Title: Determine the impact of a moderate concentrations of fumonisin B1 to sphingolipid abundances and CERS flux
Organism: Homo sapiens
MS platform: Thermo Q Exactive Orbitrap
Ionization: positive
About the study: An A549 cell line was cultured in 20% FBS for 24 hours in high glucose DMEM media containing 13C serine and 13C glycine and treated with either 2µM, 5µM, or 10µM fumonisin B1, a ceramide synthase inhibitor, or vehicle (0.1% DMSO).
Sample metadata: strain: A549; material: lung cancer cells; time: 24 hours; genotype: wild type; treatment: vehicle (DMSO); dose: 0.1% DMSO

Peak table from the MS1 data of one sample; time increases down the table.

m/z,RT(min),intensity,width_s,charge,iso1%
800.110,12.48,4.4e5,5,-,-
1676.259,12.48,4.3e5,4,-,-
1572.191,12.48,4.0e5,5,-,-
1573.261,12.48,3.0e5,4,-,-
815.663,12.49,6.8e5,6,-,-
784.527,12.49,4.3e5,7,-,-
1547.178,12.49,4.3e5,3,-,-
1193.915,12.49,4.0e5,4,-,-
1504.169,12.49,4.0e5,4,1,134
988.729,12.49,3.5e5,5,-,-
1627.246,12.50,1.2e6,7,-,-
1599.212,12.50,8.4e5,6,-,-
893.779,12.50,6.2e5,8,-,-
1528.159,12.50,4.4e5,8,-,-
751.525,12.50,3.8e5,6,-,-
738.543,12.50,3.6e5,9,-,-
1283.350,12.50,3.5e5,9,-,-
1615.243,12.50,2.8e5,5,-,-
817.669,12.50,2.7e5,4,-,-
655.566,12.51,9.1e5,7,1,53
1544.151,12.51,5.3e5,6,1,102
1584.188,12.52,8.1e5,6,1,84
1599.280,12.52,5.9e5,4,1,113
892.602,12.52,3.9e5,8,-,-
842.603,12.52,2.7e5,4,-,-
1557.231,12.52,2.4e5,4,-,-
628.539,12.52,2.2e5,17,-,-
770.559,12.53,2.0e6,7,1,33
742.650,12.53,1.6e6,19,1,67
952.834,12.53,1.6e6,33,-,-
1282.351,12.53,7.2e5,10,-,-
736.577,12.53,5.4e5,6,-,-
818.568,12.53,4.7e5,7,1,67
1558.228,12.53,3.7e5,4,-,-
819.375,12.53,3.5e5,3,-,-
536.166,12.53,2.7e5,9,-,-
532.466,12.53,2.5e5,7,-,-
1561.193,12.53,1.2e6,10,1,93
799.594,12.53,1.2e6,5,-,-
812.603,12.53,1.0e6,3,-,-
1521.156,12.53,6.2e5,8,-,-
371.316,12.53,4.3e5,35,-,-
764.663,12.53,4.1e5,6,-,-
611.185,12.53,3.7e5,12,-,-
1652.254,12.53,3.6e5,9,-,-
575.540,12.53,3.2e5,5,-,-
780.553,12.53,2.8e5,10,-,-
612.182,12.53,2.8e5,6,-,-
399.251,12.53,2.5e5,5,-,-
1602.242,12.54,2.1e6,4,1,98
802.349,12.54,1.2e6,5,-,-
762.656,12.54,6.5e5,6,-,-
954.840,12.54,4.2e5,32,-,-
790.535,12.54,3.8e5,9,-,-
832.585,12.54,2.5e5,13,-,-
707.543,12.54,2.0e5,16,-,-
693.639,12.54,2.0e5,15,-,-
844.620,12.55,5.3e5,6,1,52
590.484,12.55,3.5e5,8,-,-
1582.175,12.55,3.1e5,6,-,-
639.571,12.55,3.1e5,3,-,-
1478.085,12.55,1.8e5,2,-,-
1553.163,12.55,1.7e5,4,1,151
766.575,12.56,1.9e6,13,1,60
763.660,12.56,9.4e5,6,-,-
972.803,12.56,8.5e5,19,-,-
794.568,12.57,1.9e6,9,1,52
1281.352,12.57,1.3e6,9,-,-
761.653,12.57,1.2e6,6,-,-
752.640,12.57,3.5e5,7,-,-
900.793,12.57,3.4e5,10,-,-
766.693,12.57,3.3e5,14,-,-
820.586,12.57,3.1e5,6,-,-
756.553,12.57,2.4e5,18,-,-
705.583,12.57,2.1e5,6,-,-
783.608,12.58,3.3e5,7,-,-
506.442,12.58,3.2e5,18,-,-
719.542,12.58,2.1e5,4,-,-
311.258,12.58,2.1e5,12,-,-
586.531,12.58,2.0e5,7,-,-
791.344,12.58,1.7e5,5,-,-
872.771,12.59,9.3e5,18,-,-
589.481,12.59,7.9e5,8,-,-
833.703,12.59,7.7e5,6,1,50
1629.261,12.59,4.5e5,8,-,-
831.664,12.59,4.4e5,5,1,49
643.567,12.59,2.4e5,4,-,-
874.778,12.59,2.3e5,10,-,-
800.643,12.59,1.7e5,4,-,-
658.541,12.59,1.5e6,4,1,43
852.589,12.59,9.0e5,7,1,56
742.576,12.59,7.4e5,10,-,-
313.274,12.59,5.8e5,9,-,-
663.495,12.59,4.1e5,4,-,-
785.627,12.59,3.8e5,8,-,-
641.514,12.59,3.7e5,5,-,-
980.865,12.59,3.5e5,16,-,-
930.849,12.59,2.8e5,23,-,-
832.622,12.59,2.5e5,4,-,-
989.785,12.59,2.1e5,9,-,-
